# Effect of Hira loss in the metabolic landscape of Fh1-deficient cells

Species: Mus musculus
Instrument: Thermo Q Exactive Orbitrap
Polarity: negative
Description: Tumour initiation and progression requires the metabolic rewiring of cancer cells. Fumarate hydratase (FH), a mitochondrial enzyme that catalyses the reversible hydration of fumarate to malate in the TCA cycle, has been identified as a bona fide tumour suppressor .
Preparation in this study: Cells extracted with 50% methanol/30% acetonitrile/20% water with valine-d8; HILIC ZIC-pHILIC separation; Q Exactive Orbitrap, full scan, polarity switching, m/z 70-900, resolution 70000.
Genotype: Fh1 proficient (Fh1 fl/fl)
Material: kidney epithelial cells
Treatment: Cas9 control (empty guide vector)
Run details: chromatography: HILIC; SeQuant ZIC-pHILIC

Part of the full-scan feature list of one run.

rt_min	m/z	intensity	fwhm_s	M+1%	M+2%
2.49	176.844	1.4e5	15	-	-
2.51	293.177	1.0e6	48	22	-
2.51	135.971	8.0e5	8	-	-
2.51	804.578	3.1e5	27	-	-
2.51	137.025	2.1e5	6	-	-
2.51	801.579	1.1e5	12	-	-
2.51	250.037	1.1e5	7	-	-
2.51	258.114	1.0e5	21	-	-
2.51	272.094	9.4e4	22	-	-
2.51	827.595	8.9e4	13	-	-
2.51	336.147	8.8e4	11	-	-
2.53	261.114	1.9e5	22	-	-
2.53	158.912	1.4e5	11	-	-
2.53	871.592	1.0e5	6	-	-
2.55	381.204	1.1e6	20	19	-
2.55	848.603	1.0e6	13	49	15
2.55	806.593	9.4e5	12	43	-
2.55	116.929	8.4e5	26	-	-
2.55	269.104	8.2e5	11	-	-
2.55	386.183	8.0e5	7	24	-
2.55	114.936	6.4e5	3	-	-
2.55	188.952	5.0e5	4	-	-
2.55	152.072	4.4e5	8	-	-
2.55	328.156	3.7e5	34	-	-
2.55	194.119	3.3e5	10	-	-
2.55	342.135	3.2e5	37	-	-
2.55	109.041	3.2e5	43	-	-
2.55	83.025	3.0e5	7	-	-
2.55	311.170	2.5e5	20	-	-
2.55	325.185	2.3e5	19	-	-
2.55	317.140	2.3e5	16	-	-
2.55	794.554	2.2e5	11	-	-
2.55	874.619	2.1e5	17	-	-
2.55	275.093	2.0e5	21	-	-
2.55	198.955	1.9e5	7	-	-
2.55	418.188	1.8e5	21	-	-
2.55	270.099	1.7e5	22	-	-
2.55	761.547	1.6e5	11	58	-
2.55	262.145	1.6e5	33	-	-
2.55	424.210	1.4e5	11	-	-
2.55	247.138	1.4e5	21	-	-
2.55	273.077	1.4e5	11	-	-
2.55	330.172	1.3e5	13	-	-
2.55	235.122	1.3e5	28	-	-
2.55	219.114	1.1e5	11	-	-
2.55	750.547	1.1e5	15	-	-
2.55	339.201	1.0e5	9	-	-
2.55	163.040	1.0e5	12	-	-
2.55	735.531	1.0e5	11	-	-
2.55	398.183	1.0e5	13	-	-
2.55	181.087	1.0e5	12	-	-
2.55	211.098	9.6e4	12	-	-
2.55	780.572	9.6e4	12	-	-
2.55	749.540	9.1e4	5	-	-
2.55	764.510	9.0e4	16	-	-
2.55	858.624	8.9e4	15	-	-
2.55	828.576	8.8e4	8	-	-
2.55	831.596	8.8e4	15	-	-
2.55	312.146	8.7e4	14	-	-
2.55	185.997	8.7e4	7	-	-
2.57	225.077	1.0e6	8	-	-
2.57	227.093	8.7e5	6	-	-
2.57	582.343	7.0e5	5	-	-
2.57	584.359	6.8e5	6	-	-
2.57	239.093	5.5e5	22	-	-
2.57	436.284	5.1e5	3	-	-
2.57	210.077	5.1e5	7	-	-
2.57	252.136	4.9e5	7	-	-
2.57	480.311	4.1e5	3	-	-
2.57	464.316	4.0e5	5	-	-
2.57	248.081	3.1e5	7	-	-
2.57	478.295	2.8e5	3	-	-
2.57	130.931	2.1e5	12	-	-
2.57	317.125	1.2e5	9	-	-
2.57	153.056	1.2e5	6	-	-
2.59	117.056	1.2e6	3	-	-
2.59	236.094	1.1e6	3	-	-
2.59	226.109	1.1e6	5	-	-
2.59	173.046	1.1e6	45	-	-
2.59	185.046	8.3e5	14	-	-
2.59	243.088	7.6e5	3	-	-
2.59	224.093	7.3e5	5	-	-
2.59	621.306	7.2e5	5	-	-
2.59	110.025	7.1e5	5	-	-
2.59	123.902	7.0e5	30	-	-
2.59	211.062	7.0e5	5	-	-
2.59	170.082	6.8e5	3	-	-
2.59	157.087	6.5e5	5	-	-
2.59	143.072	6.5e5	5	-	-
2.59	260.129	6.4e5	5	-	-
2.59	254.104	6.4e5	6	-	-
2.59	123.057	6.3e5	5	-	-
2.59	205.051	5.7e5	5	-	-
2.59	158.083	5.0e5	5	-	-
2.59	215.093	5.0e5	5	-	-
2.59	113.061	4.3e5	5	-	-
2.59	99.056	4.2e5	6	-	-
2.59	199.098	4.1e5	5	-	-
2.59	79.956	3.9e5	6	-	-
2.59	240.088	3.9e5	6	-	-
